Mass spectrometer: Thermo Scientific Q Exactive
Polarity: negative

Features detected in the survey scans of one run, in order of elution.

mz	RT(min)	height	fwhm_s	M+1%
132.924	13.67	3.5e4	19	-
74.033	13.67	1.3e4	26	-
153.092	13.67	1.2e4	29	-
427.019	13.67	1.1e4	15	-
662.103	13.69	5.2e4	17	-
88.998	13.69	4.7e4	44	-
362.051	13.69	1.9e4	18	-
540.054	13.69	1.6e4	15	-
284.920	13.69	1.5e4	17	-
249.956	13.69	1.3e4	44	-
104.035	13.69	1.1e4	23	-
74.988	13.69	1.0e4	31	-
258.039	13.72	3.8e4	13	-
290.894	13.72	3.2e4	17	-
177.903	13.72	2.8e4	19	-
153.056	13.72	1.4e4	97	-
158.090	13.72	1.3e4	142	-
548.016	13.72	9.5e3	10	-
132.030	13.74	3.0e4	47	-
149.047	13.74	2.8e4	15	-
341.026	13.74	1.7e4	13	-
225.062	13.74	1.1e4	17	-
139.040	13.79	1.4e4	139	-
89.052	13.82	4.5e4	18	-
358.947	13.82	1.4e4	57	-
124.052	13.82	1.3e4	50	-
140.047	13.82	1.1e4	25	-
83.036	13.84	1.5e4	115	-
222.991	13.84	1.2e4	17	-
140.964	13.87	5.5e4	12	-
197.118	13.87	1.0e4	21	-
234.933	13.89	1.4e4	88	-
109.030	13.89	1.2e4	51	-
97.041	13.94	1.2e4	25	-
139.051	13.94	1.2e4	18	-
156.067	13.94	1.1e4	13	-
104.035	13.96	1.4e4	28	-
112.015	13.96	1.1e4	12	-
154.940	13.99	4.0e4	82	-
114.980	13.99	1.2e4	28	-
153.092	13.99	1.2e4	43	-
157.976	13.99	1.0e4	15	-
191.108	14.01	9.9e3	12	-
215.129	14.01	9.9e3	10	-
341.924	14.01	9.9e3	10	-
221.031	14.04	2.7e4	109	-
149.047	14.04	2.1e4	10	-
297.153	14.04	1.7e4	132	-
153.039	14.04	1.2e4	57	-
144.075	14.04	8.4e3	18	-
121.014	14.06	5.8e4	40	-
188.966	14.06	1.6e4	102	-
201.077	14.06	1.4e4	96	-
158.970	14.06	9.8e3	9	-
241.002	14.06	8.3e3	18	-
300.905	14.09	1.7e4	111	-
150.056	14.09	1.4e4	116	-
280.237	14.09	1.4e4	10	-
320.896	14.09	1.3e4	28	-
299.006	14.09	1.1e4	16	-
129.031	14.09	1.1e4	28	-
277.932	14.09	1.0e4	22	-
156.944	14.13	4.9e4	35	-
233.979	14.13	2.1e4	91	-
80.012	14.13	1.3e4	91	-
264.161	14.13	1.2e4	12	-
182.046	14.13	1.0e4	28	-
336.965	14.16	1.9e4	157	-
118.918	14.16	1.5e4	101	-
116.074	14.16	1.4e4	74	-
116.972	14.16	1.4e4	43	-
420.855	14.18	1.4e4	59	-
197.118	14.18	1.2e4	15	-
225.062	14.18	9.0e3	26	-
167.035	14.18	8.1e3	15	-
201.020	14.23	3.2e4	118	-
95.985	14.23	1.3e4	101	-
117.004	14.23	1.2e4	53	-
178.903	14.23	1.0e4	9	-
140.012	14.26	5.0e4	51	-
88.998	14.26	3.3e4	26	-
119.059	14.26	2.2e4	45	-
118.976	14.26	2.2e4	26	-
116.889	14.26	1.9e4	26	-
121.072	14.26	1.6e4	38	-
173.031	14.26	1.6e4	22	-
376.907	14.26	1.2e4	18	-
294.180	14.26	1.1e4	35	-
102.028	14.26	1.0e4	18	-
205.072	14.26	9.5e3	22	-
215.093	14.28	1.3e4	85	-
234.959	14.28	1.0e4	18	-
81.046	14.28	9.5e3	12	-
422.928	14.33	1.1e4	40	-
118.005	14.33	1.1e4	22	-
184.968	14.33	1.0e4	9	-
155.063	14.35	3.8e4	56	-
279.961	14.35	1.1e4	10	-
362.907	14.38	2.0e4	79	-
279.997	14.38	1.2e4	31	-
141.030	14.38	1.2e4	25	-
303.233	14.38	1.2e4	60	-
203.000	14.38	1.1e4	13	-
215.129	14.38	9.5e3	10	-
92.025	14.40	1.4e4	53	-
276.943	14.43	2.7e4	113	-
159.009	14.43	2.6e4	108	-
132.057	14.43	1.6e4	38	-
292.946	14.43	1.5e4	12	-
299.006	14.43	1.0e4	26	-
148.973	14.48	2.8e4	101	-
220.936	14.50	1.8e4	128	-
104.035	14.50	1.1e4	19	-
248.987	14.55	1.8e4	101	-
242.080	14.55	1.5e4	39	-
196.929	14.55	9.2e3	15	-
340.924	14.57	5.5e4	123	-
440.885	14.57	2.1e4	172	-
387.027	14.57	1.0e4	21	-
145.014	14.57	9.2e3	16	-
155.046	14.57	9.0e3	7	-
178.984	14.60	3.4e4	109	-
197.994	14.60	2.7e4	107	-
358.946	14.60	1.4e4	53	-
197.093	14.60	1.2e4	89	-
322.950	14.60	1.1e4	41	-
99.009	14.62	3.0e4	13	-
197.958	14.62	2.2e4	105	-
278.997	14.62	1.5e4	45	-
358.935	14.62	1.3e4	97	-
198.966	14.62	1.3e4	35	-
81.046	14.62	1.1e4	21	-
264.161	14.62	1.1e4	12	-
167.035	14.62	9.2e3	10	-
91.030	14.65	2.2e4	21	-
398.873	14.65	2.2e4	88	-
199.954	14.65	1.2e4	29	-
135.031	14.65	1.1e4	43	-
302.940	14.65	1.1e4	73	-
156.952	14.67	1.2e4	9	-
277.932	14.67	1.2e4	59	-
154.886	14.67	1.1e4	77	-
279.961	14.67	1.1e4	18	-
191.108	14.67	1.0e4	19	-
275.935	14.70	1.8e4	112	-
120.057	14.70	1.6e4	15	-
193.108	14.70	1.3e4	73	-
157.976	14.70	1.3e4	40	-
139.051	14.70	1.1e4	44	-
300.968	14.72	3.1e4	100	-
98.975	14.72	1.7e4	63	-
318.849	14.72	1.2e4	10	-
262.955	14.72	9.1e3	15	-
267.091	14.75	1.2e4	47	-
186.114	14.75	1.1e4	15	-
347.040	14.75	1.1e4	20	-
280.903	14.77	1.3e4	100	-
141.030	14.77	1.1e4	9	-
235.974	14.77	1.0e4	9	-
304.994	14.79	1.7e4	100	-
257.016	14.79	1.6e4	95	-
105.046	14.79	1.5e4	58	-
130.095	14.79	1.3e4	15	-
82.041	14.79	1.3e4	76	-
100.926	14.82	1.2e4	9	-
97.041	14.82	1.1e4	34	-
112.014	14.82	8.9e3	28	-
163.061	14.84	1.1e4	44	-
237.958	14.84	1.0e4	34	-
76.948	14.84	8.7e3	22	-
176.929	14.87	1.5e4	101	-
194.940	14.89	5.4e4	130	-
117.001	14.89	1.6e4	132	-
198.966	14.89	1.1e4	11	-
416.022	14.89	8.4e3	10	-
156.944	14.92	5.5e4	74	-
172.885	14.92	1.8e4	97	-
124.052	14.92	1.6e4	37	-
320.896	14.92	1.4e4	39	-
278.997	14.92	1.3e4	29	-
187.134	14.92	1.2e4	34	-
114.980	14.92	1.1e4	16	-
188.905	14.92	1.1e4	19	-
194.994	14.94	2.6e4	26	-
119.059	14.94	2.1e4	26	-
120.057	14.94	1.4e4	7	-
203.000	14.94	1.2e4	18	-
102.064	14.94	1.1e4	68	-
197.118	14.94	1.1e4	31	-
139.076	14.94	9.4e3	13	-
208.935	14.97	3.5e4	53	-
119.058	14.97	2.5e4	87	-
358.881	14.97	2.4e4	95	-
234.922	14.97	1.6e4	95	-
522.886	14.97	1.2e4	12	-
92.025	14.97	1.2e4	16	-
199.954	14.97	1.1e4	17	-
318.849	14.97	1.1e4	6	-
233.924	14.99	2.2e4	101	-
120.038	14.99	1.1e4	26	-
